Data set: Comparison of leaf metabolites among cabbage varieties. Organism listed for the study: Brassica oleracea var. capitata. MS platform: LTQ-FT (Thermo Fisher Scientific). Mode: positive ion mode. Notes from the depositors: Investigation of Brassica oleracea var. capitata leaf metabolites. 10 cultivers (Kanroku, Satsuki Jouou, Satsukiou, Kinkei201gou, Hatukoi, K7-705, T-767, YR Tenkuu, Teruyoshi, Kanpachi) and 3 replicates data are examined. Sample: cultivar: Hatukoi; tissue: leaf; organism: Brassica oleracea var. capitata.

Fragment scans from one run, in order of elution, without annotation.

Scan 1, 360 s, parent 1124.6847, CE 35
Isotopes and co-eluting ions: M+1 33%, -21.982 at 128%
mz: [1106.6342,1105.6680,1096.5868,1095.5361,1066.6230,1065.6295,1038.6631,1037.6061,995.6501,994.5935]
rel_int: [25,24,3,4,100,93,5,3,5,7]

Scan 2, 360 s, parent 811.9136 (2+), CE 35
mz: [1166.5728,794.1038,789.1135,737.5051,736.8024,723.3807,681.4712,680.7794,680.1330,666.8959]
rel_int: [14,15,23,100,48,11,15,40,29,15]

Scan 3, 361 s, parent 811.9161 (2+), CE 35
mz: [1165.5690,1164.6466,802.2673,789.1099,788.3145,737.9661,736.9902,723.0550,680.4414,666.6910]
rel_int: [13,7,9,10,12,9,100,14,46,9]

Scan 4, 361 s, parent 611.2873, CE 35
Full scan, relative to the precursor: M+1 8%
mz: [578.2213,450.1732,449.2374,448.1815,437.1879,399.2741,398.2740,397.2823,366.2214,195.2232]
rel_int: [32,21,100,43,13,16,98,42,12,13]

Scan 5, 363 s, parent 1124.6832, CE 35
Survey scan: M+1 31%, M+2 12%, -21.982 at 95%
mz: [1106.6235,1105.6633,1096.6821,1066.6409,1065.7019,1038.7103,1037.6600,995.6240,994.5884,863.5071]
rel_int: [26,17,4,100,85,4,3,7,6,3]

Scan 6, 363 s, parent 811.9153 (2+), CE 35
mz: [1165.6252,802.2239,793.5667,788.3195,738.1022,736.9757,722.8359,680.9990,680.2598,666.1939]
rel_int: [12,7,8,14,7,100,11,11,33,7]

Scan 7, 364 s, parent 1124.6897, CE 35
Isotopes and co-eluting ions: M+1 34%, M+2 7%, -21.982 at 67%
mz: [1106.6440,1105.6366,1096.6738,1095.5334,1066.6565,1065.6677,1038.6790,1037.6941,995.6866,994.5693]
rel_int: [24,23,4,3,99,100,3,3,7,7]

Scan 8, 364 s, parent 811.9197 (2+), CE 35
mz: [1165.6230,802.2390,794.0510,788.5907,737.5163,736.8105,722.7913,681.0320,680.2727,666.2407]
rel_int: [18,9,10,25,46,100,12,24,52,11]

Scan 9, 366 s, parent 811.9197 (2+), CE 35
mz: [1166.5326,1165.5608,788.5615,737.5022,736.7288,723.5952,722.7891,681.0350,680.2540,666.6586]
rel_int: [11,19,30,71,100,9,13,30,54,15]

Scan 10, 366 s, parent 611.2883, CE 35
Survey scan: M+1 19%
mz: [578.2452,450.1751,449.2378,448.2539,437.2008,399.2614,398.2798,397.2546,366.2007,195.1269]
rel_int: [28,18,100,39,11,17,98,41,12,14]

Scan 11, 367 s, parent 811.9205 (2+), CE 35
mz: [1166.5908,1165.5234,788.9291,737.4360,736.7180,723.4262,722.7227,681.0129,680.2292,666.5178]
rel_int: [13,20,28,100,62,12,9,50,43,18]

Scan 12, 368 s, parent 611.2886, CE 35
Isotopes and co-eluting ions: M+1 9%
mz: [578.2411,450.2638,449.2637,448.2950,437.2216,399.2977,398.2933,397.2991,366.3002,195.1308]
rel_int: [29,16,100,42,13,14,91,41,11,13]

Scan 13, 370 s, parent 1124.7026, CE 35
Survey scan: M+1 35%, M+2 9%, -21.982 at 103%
mz: [1106.7029,1105.7502,1096.6774,1067.5328,1066.6356,1065.8665,1062.5549,1049.4701,1038.5422,995.7550]
rel_int: [32,4,8,5,100,20,3,2,7,8]

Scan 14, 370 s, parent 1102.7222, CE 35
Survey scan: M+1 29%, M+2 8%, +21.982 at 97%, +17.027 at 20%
mz: [1084.7554,1084.1191,1044.3447,666.3315,665.2336,648.3472,647.2116,607.2920,486.2869,485.2775]
rel_int: [45,25,20,100,78,38,30,14,27,19]

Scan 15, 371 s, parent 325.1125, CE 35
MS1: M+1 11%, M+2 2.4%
mz: [306.9193,288.8412,288.0604,271.0063,259.1329,252.9597,247.0816,163.1318,144.9741,127.1405]
rel_int: [9,100,17,31,6,11,4,12,9,8]

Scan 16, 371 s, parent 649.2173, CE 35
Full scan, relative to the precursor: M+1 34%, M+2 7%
mz: [327.3005,270.8110,195.1600]
rel_int: [100,63,47]

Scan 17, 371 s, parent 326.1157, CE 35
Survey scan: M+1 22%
mz: [289.9818,289.2572,282.1336,271.9736,269.2673,259.8285,253.9572,163.9983,162.9433,145.0689]
rel_int: [100,30,11,30,7,14,13,8,12,7]

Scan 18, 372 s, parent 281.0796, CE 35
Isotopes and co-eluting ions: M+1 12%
mz: [217.0757,152.1442]
rel_int: [100,6]

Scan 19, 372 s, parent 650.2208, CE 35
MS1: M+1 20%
mz: [632.4902,438.3701]
rel_int: [100,76]

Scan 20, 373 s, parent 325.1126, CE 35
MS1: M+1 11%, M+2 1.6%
mz: [306.9612,288.8468,288.2302,271.0250,258.9219,253.0675,247.1437,162.9400,145.0924,127.0678]
rel_int: [10,100,19,30,16,9,4,15,10,8]

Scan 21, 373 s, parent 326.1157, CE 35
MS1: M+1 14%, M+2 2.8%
mz: [308.1444,290.1032,282.0881,271.9384,269.2513,259.9090,259.0221,253.9376,164.0733,163.0475]
rel_int: [11,100,17,34,10,17,7,13,7,10]

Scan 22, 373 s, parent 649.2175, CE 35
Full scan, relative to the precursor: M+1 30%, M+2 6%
mz: [603.4573,573.1953,513.1823,486.8586,460.7780,437.2966,436.2894,412.3687,325.2191]
rel_int: [78,18,57,83,100,86,58,80,52]

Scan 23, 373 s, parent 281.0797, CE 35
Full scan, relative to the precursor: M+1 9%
mz: [217.1177,152.1822]
rel_int: [100,6]

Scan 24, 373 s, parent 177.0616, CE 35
mz: [134.1236,61.1177]
rel_int: [100,28]

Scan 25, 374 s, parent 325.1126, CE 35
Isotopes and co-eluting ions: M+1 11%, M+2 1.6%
mz: [306.9366,288.8241,288.1199,270.9857,258.8162,253.0157,222.9901,162.9357,145.1360,127.1042]
rel_int: [7,100,13,28,13,9,4,14,8,7]

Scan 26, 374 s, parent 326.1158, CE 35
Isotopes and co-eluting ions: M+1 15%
mz: [308.0205,290.0063,289.1900,282.1337,272.1447,269.2639,259.8746,253.9220,163.9760,162.8737]
rel_int: [9,100,23,17,24,9,13,12,8,7]

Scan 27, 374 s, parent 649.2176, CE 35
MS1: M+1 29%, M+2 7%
mz: [325.0381]
rel_int: [100]

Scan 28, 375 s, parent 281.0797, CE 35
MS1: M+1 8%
mz: [217.0813,152.0204]
rel_int: [100,6]

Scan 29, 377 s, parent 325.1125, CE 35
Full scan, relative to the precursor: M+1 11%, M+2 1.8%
mz: [307.0255,288.8652,288.1687,271.0350,259.0510,258.3139,252.9843,163.0313,145.0446,127.0663]
rel_int: [8,100,21,33,13,5,11,14,9,7]

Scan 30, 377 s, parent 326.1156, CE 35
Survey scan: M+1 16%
mz: [308.0000,289.8600,289.0836,281.9604,272.0640,269.1918,259.9092,259.0758,254.1478,163.9751]
rel_int: [10,100,23,19,29,13,11,8,9,7]

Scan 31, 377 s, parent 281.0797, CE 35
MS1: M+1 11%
mz: [217.0724,152.1213]
rel_int: [100,7]

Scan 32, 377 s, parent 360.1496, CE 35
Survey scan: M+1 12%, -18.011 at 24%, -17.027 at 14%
mz: [342.9878,342.0832,324.8472,289.0191,198.0181,180.0662,163.0884]
rel_int: [5,6,100,7,6,10,3]

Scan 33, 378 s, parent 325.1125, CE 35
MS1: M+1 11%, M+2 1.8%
mz: [307.0559,288.9135,288.2705,271.0205,258.9111,253.0238,247.1432,163.1606,144.9659,127.0709]
rel_int: [11,100,22,31,17,13,3,12,9,8]

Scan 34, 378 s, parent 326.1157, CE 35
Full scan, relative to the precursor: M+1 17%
mz: [308.0380,290.0435,289.3482,282.0734,271.9862,269.2476,260.1195,259.1843,254.0596,164.0280]
rel_int: [10,100,33,17,29,12,7,10,10,7]

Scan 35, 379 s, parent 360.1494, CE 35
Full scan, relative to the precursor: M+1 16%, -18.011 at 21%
mz: [342.8567,342.0783,324.8554,288.9932,198.0629,180.0852,162.9707,145.0111]
rel_int: [6,5,100,7,5,8,3,2]

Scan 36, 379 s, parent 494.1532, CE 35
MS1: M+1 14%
mz: [475.7630,458.0848,331.8694,331.1031,325.0057,314.1076,313.3432,152.0625]
rel_int: [17,2,4,5,2,4,6,100]

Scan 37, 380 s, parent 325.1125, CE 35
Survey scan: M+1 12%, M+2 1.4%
mz: [306.9269,288.7521,271.0427,258.9697,258.2181,253.0995,247.1244,163.0028,145.0530,127.1452]
rel_int: [7,100,26,12,4,9,4,14,8,6]

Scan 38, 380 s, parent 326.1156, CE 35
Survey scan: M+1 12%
mz: [289.8548,288.9509,282.1190,271.9095,270.1845,269.1619,268.1916,260.0503,254.0300,163.1713]
rel_int: [73,8,31,19,15,100,25,8,6,6]

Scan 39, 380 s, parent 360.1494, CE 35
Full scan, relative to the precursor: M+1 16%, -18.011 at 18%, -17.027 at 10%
mz: [342.8535,342.0330,325.0070,324.3589,306.8967,288.9710,288.2798,198.2126,180.1839,163.1239]
rel_int: [15,6,100,17,2,8,2,4,7,4]

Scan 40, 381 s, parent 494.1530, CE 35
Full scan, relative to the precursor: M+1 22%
mz: [475.8021,313.9922,313.1208,152.0444]
rel_int: [7,6,3,100]

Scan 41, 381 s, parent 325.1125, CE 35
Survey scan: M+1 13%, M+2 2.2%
mz: [306.9321,288.8816,288.1897,271.0048,268.1868,258.9586,253.0601,162.9678,144.9806,127.1359]
rel_int: [9,100,18,34,8,14,12,15,10,8]

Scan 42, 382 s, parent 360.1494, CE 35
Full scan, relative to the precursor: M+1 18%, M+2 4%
mz: [342.9744,342.2128,324.8269,306.9415,289.0606,197.9777,180.0700,163.0719,127.1242]
rel_int: [22,6,100,5,9,4,6,3,2]

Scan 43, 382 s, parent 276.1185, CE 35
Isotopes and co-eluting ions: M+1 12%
mz: [259.1844,147.0788,130.1532]
rel_int: [2,100,31]

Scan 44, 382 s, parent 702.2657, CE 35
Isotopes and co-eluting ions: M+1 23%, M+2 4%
mz: [685.2117,677.8592,675.4895,632.8893,599.4765,489.0411,327.2025,271.2722]
rel_int: [100,66,39,14,25,25,34,11]

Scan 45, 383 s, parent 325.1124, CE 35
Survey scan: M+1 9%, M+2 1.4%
mz: [307.0060,288.9706,288.1318,270.9819,268.2783,258.9395,253.0131,162.9840,145.0958,127.1533]
rel_int: [10,100,19,34,20,15,10,16,11,9]

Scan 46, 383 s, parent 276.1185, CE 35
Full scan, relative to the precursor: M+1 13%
mz: [147.0727,130.1035]
rel_int: [100,31]

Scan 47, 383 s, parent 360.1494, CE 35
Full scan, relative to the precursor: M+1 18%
mz: [342.8277,341.8833,325.0045,324.2381,306.8372,288.9700,198.1469,180.1073,162.8958,144.9792]
rel_int: [51,5,100,22,7,13,7,7,4,4]

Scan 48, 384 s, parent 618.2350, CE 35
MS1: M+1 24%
mz: [600.7751,599.8162,586.0223,581.6981,544.7152,525.1851,459.5441,347.4023,264.2660]
rel_int: [33,35,37,12,31,69,13,100,16]

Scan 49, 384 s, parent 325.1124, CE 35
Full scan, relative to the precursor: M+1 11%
mz: [306.8947,288.7370,271.0726,269.2597,268.1757,258.7509,252.9482,163.0494,145.1575,127.1285]
rel_int: [9,100,28,6,20,15,10,15,10,9]

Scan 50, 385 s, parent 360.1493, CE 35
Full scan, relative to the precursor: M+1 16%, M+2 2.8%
mz: [342.9023,341.9779,324.8966,324.2226,306.8595,288.8636,276.9067,198.0828,180.0267,162.9579]
rel_int: [55,6,100,27,11,15,5,5,7,5]

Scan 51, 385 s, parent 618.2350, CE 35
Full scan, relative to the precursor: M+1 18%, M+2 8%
mz: [599.6910,591.6426,525.5086,519.5403,483.6844,473.3241,386.3119]
rel_int: [42,54,100,30,59,32,13]

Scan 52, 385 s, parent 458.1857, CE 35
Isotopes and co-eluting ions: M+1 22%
mz: [401.3413,343.0706,295.9756,278.0652,201.1850,152.1131,134.1513]
rel_int: [33,24,68,28,60,44,100]

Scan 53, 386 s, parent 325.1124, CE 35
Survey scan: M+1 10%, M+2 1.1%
mz: [307.0294,288.7793,270.9991,269.1522,268.1699,258.9967,253.0681,162.9995,145.0810,127.0912]
rel_int: [9,100,26,7,13,12,8,18,11,9]

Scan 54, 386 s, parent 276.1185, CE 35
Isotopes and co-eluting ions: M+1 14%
mz: [258.9484,147.0692,130.0614]
rel_int: [3,100,34]

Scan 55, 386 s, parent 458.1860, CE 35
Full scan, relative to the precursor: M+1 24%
mz: [439.9394,325.0210,295.8697,278.1046,223.1322,195.0666]
rel_int: [63,35,100,89,97,64]

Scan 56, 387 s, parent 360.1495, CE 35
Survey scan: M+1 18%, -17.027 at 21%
mz: [342.8996,341.9555,324.9616,324.0865,306.9917,288.9823,198.1220,163.0886,145.1311,127.1139]
rel_int: [62,8,100,18,9,16,6,5,5,6]

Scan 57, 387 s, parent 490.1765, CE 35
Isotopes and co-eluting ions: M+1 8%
mz: [327.7633,310.0227,148.0073]
rel_int: [5,7,100]

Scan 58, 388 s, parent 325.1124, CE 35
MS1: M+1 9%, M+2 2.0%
mz: [307.0450,288.8431,287.9331,271.0158,269.1963,268.1342,258.8384,253.0676,162.9279,145.0530]
rel_int: [9,100,9,28,8,23,13,9,19,13]

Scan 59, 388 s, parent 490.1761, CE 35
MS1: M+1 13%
mz: [327.9005,324.9606,310.1893,148.1238]
rel_int: [6,3,4,100]

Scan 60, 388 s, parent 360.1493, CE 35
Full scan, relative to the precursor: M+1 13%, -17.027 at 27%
mz: [342.8280,342.0941,324.8855,324.1299,306.9797,288.9871,276.8116,198.1387,180.1074,162.9770]
rel_int: [59,10,100,19,11,14,6,5,6,5]

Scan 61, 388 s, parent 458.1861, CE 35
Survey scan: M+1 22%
mz: [441.1349,325.0389,277.8658,187.1461]
rel_int: [86,50,27,100]

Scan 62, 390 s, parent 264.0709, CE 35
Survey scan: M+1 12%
mz: [246.0387,228.0475,200.1025]
rel_int: [100,22,3]

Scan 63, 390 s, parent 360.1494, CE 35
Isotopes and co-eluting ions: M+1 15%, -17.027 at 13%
mz: [342.9249,342.2139,324.8333,324.0408,307.0911,288.8580,276.8842,198.0866,180.1265,163.0165]
rel_int: [48,16,100,19,5,18,5,6,6,7]

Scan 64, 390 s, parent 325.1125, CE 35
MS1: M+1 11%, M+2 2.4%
mz: [288.9959,288.1452,271.0160,269.1887,268.2079,258.8587,253.0530,163.0348,145.1366,127.1616]
rel_int: [85,14,23,31,100,14,9,17,12,11]

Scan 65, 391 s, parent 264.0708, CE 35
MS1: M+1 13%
mz: [246.0404,228.1045,199.9845]
rel_int: [100,21,3]

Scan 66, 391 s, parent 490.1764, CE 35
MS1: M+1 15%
mz: [324.8984,310.1056,309.2376,148.0827]
rel_int: [3,5,3,100]

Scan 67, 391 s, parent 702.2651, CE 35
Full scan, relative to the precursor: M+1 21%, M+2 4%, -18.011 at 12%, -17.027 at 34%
mz: [503.1995]
rel_int: [100]

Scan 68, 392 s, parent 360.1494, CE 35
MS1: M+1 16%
mz: [342.9771,342.2230,324.8896,324.1479,306.9142,288.9898,276.7605,198.0467,180.0572,163.0130]
rel_int: [46,16,100,16,8,12,5,6,6,4]

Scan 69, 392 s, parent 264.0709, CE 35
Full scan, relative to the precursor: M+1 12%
mz: [246.0012,228.1032,200.0911]
rel_int: [100,20,3]

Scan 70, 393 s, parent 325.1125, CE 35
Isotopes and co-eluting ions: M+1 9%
mz: [306.9589,289.0089,288.3409,271.0518,269.1569,268.1828,252.9947,162.9411,145.0366,127.1453]
rel_int: [6,49,17,16,28,100,6,14,8,6]

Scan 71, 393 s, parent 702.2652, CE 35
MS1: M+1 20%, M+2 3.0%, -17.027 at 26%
mz: [670.5649,503.2125,443.4385]
rel_int: [100,36,32]

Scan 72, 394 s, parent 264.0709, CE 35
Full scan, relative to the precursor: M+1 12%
mz: [246.0604,228.0667,200.1521]
rel_int: [100,22,3]

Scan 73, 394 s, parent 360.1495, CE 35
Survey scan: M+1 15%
mz: [342.9209,342.2804,324.9033,324.0767,306.9659,288.9699,198.0346,180.0926,163.1016,127.1549]
rel_int: [35,16,100,14,9,14,4,5,4,4]

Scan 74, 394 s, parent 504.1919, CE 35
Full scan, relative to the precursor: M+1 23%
mz: [162.0797,144.2067]
rel_int: [100,6]

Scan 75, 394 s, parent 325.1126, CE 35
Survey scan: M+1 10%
mz: [307.0507,289.0593,288.2938,282.0306,271.0352,269.2836,268.1984,212.1057,163.0671,144.9496]
rel_int: [3,13,5,3,5,51,100,3,3,3]

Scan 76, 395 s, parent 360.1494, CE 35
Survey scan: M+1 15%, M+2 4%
mz: [342.9569,342.1204,324.9871,324.1590,306.9893,288.9442,198.1525,180.1240,163.0014,127.1296]
rel_int: [47,10,100,14,7,15,5,10,6,4]

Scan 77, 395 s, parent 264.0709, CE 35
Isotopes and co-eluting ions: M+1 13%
mz: [246.0491,228.0598,200.1247]
rel_int: [100,21,3]

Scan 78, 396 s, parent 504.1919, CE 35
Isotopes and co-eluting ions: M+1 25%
mz: [486.2851,447.1814,162.0963,144.1277]
rel_int: [4,3,100,5]

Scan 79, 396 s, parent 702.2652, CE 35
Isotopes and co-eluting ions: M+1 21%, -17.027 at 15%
mz: [684.0746,683.0542,658.3859,656.4849,604.1503,539.7360,522.3138,372.0378,328.2258,314.8516]
rel_int: [52,63,72,58,40,88,20,100,18,72]

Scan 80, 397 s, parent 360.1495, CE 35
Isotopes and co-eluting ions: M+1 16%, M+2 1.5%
mz: [342.8651,342.0419,324.9555,324.3253,306.8702,289.0102,198.1303,180.0482,163.0480,127.1009]
rel_int: [50,6,100,32,8,13,8,9,6,5]

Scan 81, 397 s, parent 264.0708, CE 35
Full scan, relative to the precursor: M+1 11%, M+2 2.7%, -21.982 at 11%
mz: [245.9589,228.0417,200.0997,134.1788]
rel_int: [100,21,4,3]

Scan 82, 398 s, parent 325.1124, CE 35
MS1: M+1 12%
mz: [306.9904,288.8088,282.1010,271.0111,269.2307,268.1824,212.1312,163.0552,145.0542]
rel_int: [3,18,2,5,45,100,3,5,3]

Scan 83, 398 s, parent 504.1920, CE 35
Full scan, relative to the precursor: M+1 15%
mz: [486.0480,398.1768,357.0805,324.1322,162.0864]
rel_int: [5,2,3,4,100]

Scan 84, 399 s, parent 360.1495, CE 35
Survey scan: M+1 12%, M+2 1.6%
mz: [342.9945,342.3830,324.8570,324.1610,306.9120,289.0301,276.7871,198.0975,180.0678,162.9885]
rel_int: [42,18,100,15,10,13,4,8,9,6]

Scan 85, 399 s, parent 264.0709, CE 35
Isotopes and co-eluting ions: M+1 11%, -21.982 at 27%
mz: [246.0280,245.0767,228.0336,200.1206]
rel_int: [100,10,22,5]

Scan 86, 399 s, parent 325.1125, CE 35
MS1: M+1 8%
mz: [307.0251,288.9356,270.9644,269.1584,268.1666,212.0856,163.0070]
rel_int: [3,18,4,39,100,3,3]

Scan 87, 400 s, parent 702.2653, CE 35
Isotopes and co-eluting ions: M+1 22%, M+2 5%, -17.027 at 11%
mz: [684.4156,651.8638,638.1524,566.7218,540.0622,522.1281,486.0557,475.2681,461.3785,437.5266]
rel_int: [100,32,16,50,60,93,34,38,33,36]

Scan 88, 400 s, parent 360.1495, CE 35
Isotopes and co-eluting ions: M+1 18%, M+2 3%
mz: [342.8117,342.0580,324.8145,324.0035,306.8602,288.9323,198.1280,180.1681,162.9914,144.9505]
rel_int: [45,8,100,9,8,13,9,11,5,4]

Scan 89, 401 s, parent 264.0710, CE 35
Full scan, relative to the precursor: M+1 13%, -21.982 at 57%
mz: [246.0029,229.0365,228.1029,218.1784,215.9901,200.2269]
rel_int: [100,2,28,2,2,8]

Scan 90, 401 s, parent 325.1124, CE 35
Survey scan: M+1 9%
mz: [306.9950,288.9991,288.3200,282.1012,271.0447,269.2573,268.1814,212.2183,163.0930,147.1654]
rel_int: [4,10,2,2,4,31,100,3,3,3]

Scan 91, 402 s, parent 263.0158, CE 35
mz: [246.1205,245.0617,228.0891,227.0598,217.0881,203.0102,185.1785,148.0447,134.0916]
rel_int: [4,100,16,17,8,6,12,6,7]

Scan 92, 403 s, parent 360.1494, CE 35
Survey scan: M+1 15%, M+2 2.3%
mz: [342.8575,342.0461,324.8966,324.2772,306.6921,288.9804,198.0808,180.1181,162.9740,127.0912]
rel_int: [53,11,100,24,11,15,8,9,5,4]

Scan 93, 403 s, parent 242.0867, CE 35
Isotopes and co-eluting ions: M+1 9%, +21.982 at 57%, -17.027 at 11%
mz: [224.8938,224.0504,207.0335,198.0678,188.9976,180.1785,156.1919,152.0702,110.1357]
rel_int: [45,100,11,70,14,30,14,17,13]

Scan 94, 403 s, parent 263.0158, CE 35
mz: [246.1031,245.0661,228.0435,227.1341,217.1078,203.0775,185.1956,148.1716,134.1346]
rel_int: [3,100,13,29,12,11,6,5,5]

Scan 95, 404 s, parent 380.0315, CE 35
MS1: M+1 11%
mz: [311.9301]
rel_int: [100]

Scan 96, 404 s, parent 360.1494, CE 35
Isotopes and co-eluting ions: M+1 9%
mz: [342.8709,342.0746,325.0226,324.3689,306.8358,289.0442,198.1015,180.1353,162.9231,127.0898]
rel_int: [55,11,100,34,8,11,9,10,10,5]

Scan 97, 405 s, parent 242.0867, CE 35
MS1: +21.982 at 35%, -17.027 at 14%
mz: [224.9161,224.0441,207.0042,198.0632,188.9882,180.0952,156.0443,152.1398,110.1268]
rel_int: [36,96,11,100,14,38,18,21,17]

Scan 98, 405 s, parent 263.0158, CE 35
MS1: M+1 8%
mz: [246.1200,245.1495,228.1227,227.1017,217.1083,203.0930,199.1387,185.0687,148.0662,134.1451]
rel_int: [3,100,16,26,8,8,3,2,4,5]

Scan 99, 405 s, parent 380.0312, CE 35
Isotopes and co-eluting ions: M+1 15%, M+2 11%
mz: [311.9427]
rel_int: [100]

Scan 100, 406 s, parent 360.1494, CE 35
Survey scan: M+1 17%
mz: [342.6762,325.0566,306.9268,288.9116,258.7900,198.0624,189.1863,180.1377,162.9673,145.0921]
rel_int: [67,100,10,19,4,16,4,9,3,6]

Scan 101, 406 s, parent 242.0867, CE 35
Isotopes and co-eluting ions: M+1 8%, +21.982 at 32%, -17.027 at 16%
mz: [225.0647,224.0647,206.9152,206.0378,198.1469,189.0934,180.1902,156.1340,152.1594,110.1283]
rel_int: [33,100,12,2,73,9,32,12,16,15]

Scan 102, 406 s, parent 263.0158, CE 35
mz: [245.0535,228.0786,227.1029,217.1224,202.9902,185.0784,148.1815,147.1291,133.9802,130.1413]
rel_int: [100,20,24,22,6,9,7,13,7,8]

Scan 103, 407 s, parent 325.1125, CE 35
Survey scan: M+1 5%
mz: [306.9991,288.8203,279.0607,271.0579,269.2019,268.2028,258.9391,212.1427,163.0547,147.0183]
rel_int: [11,27,3,7,33,100,3,4,5,3]

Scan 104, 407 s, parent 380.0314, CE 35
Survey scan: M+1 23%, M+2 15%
mz: [311.9247]
rel_int: [100]

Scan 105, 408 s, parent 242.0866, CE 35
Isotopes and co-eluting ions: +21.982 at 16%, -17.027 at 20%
mz: [224.9060,224.0582,206.9487,206.1657,198.1168,188.9759,180.1524,156.1913,152.1715]
rel_int: [42,100,10,2,51,11,24,10,10]

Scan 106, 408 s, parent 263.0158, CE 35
mz: [246.0790,244.9806,228.1582,227.1227,217.1264,203.2119,199.1052,148.1328,134.0922,130.1048]
rel_int: [3,100,9,23,26,6,4,8,4,14]

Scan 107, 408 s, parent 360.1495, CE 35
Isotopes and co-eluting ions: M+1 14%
mz: [342.9422,342.1015,324.9228,324.2302,289.0492,198.0720,180.0510,144.9738,136.0546,119.1293]
rel_int: [45,18,100,25,13,10,11,4,9,5]

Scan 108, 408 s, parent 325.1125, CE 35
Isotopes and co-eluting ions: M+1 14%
mz: [306.8635,289.0656,282.0764,279.0669,271.0588,269.1897,268.1631,212.1082]
rel_int: [4,7,2,2,3,28,100,3]

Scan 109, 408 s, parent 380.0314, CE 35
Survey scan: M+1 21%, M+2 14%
mz: [311.9382]
rel_int: [100]

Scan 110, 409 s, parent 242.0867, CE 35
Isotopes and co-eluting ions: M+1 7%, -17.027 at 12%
mz: [224.9380,224.0749,207.0560,198.1948,188.9602,180.0905,152.1608]
rel_int: [29,100,10,37,14,19,8]

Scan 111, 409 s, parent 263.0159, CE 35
mz: [246.1025,245.0123,228.0944,227.0056,217.1722,203.0008,199.1075,185.1485,134.0301,102.0014]
rel_int: [6,100,13,26,30,7,4,3,3,3]

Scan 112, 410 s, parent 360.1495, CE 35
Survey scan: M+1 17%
mz: [342.9074,342.1107,324.9694,324.2197,289.0158,198.1375,180.0142,162.9442,136.0506,119.0618]
rel_int: [33,23,100,15,9,10,7,5,24,14]

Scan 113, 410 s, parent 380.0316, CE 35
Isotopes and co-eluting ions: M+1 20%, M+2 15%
mz: [311.8977]
rel_int: [100]

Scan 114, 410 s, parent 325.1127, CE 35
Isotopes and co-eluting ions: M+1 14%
mz: [306.8951,289.0651,282.1088,269.3110,268.1923,212.1103,97.0992]
rel_int: [3,3,2,30,100,3,3]

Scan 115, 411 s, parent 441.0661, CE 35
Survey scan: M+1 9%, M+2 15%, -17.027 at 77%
mz: [423.7928,423.1501,405.2149,380.2948,345.1530,343.7075,338.8111,315.3036,312.1808,271.0747]
rel_int: [100,55,8,5,9,58,8,5,28,5]

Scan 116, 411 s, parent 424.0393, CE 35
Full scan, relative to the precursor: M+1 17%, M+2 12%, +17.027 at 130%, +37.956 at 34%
mz: [406.2658,377.8670,343.9185,339.3111,307.9590,304.2815,294.7407,252.1990,211.2212,182.0812]
rel_int: [28,68,100,22,23,38,88,51,28,34]

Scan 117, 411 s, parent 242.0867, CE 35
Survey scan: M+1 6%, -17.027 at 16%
mz: [224.9902,224.0419,206.9742,198.1516,188.9092,180.1734,156.1747]
rel_int: [40,100,10,38,14,15,7]

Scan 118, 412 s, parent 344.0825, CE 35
mz: [326.0255,310.9762,182.0913,132.1612,118.0933]
rel_int: [3,15,100,8,30]
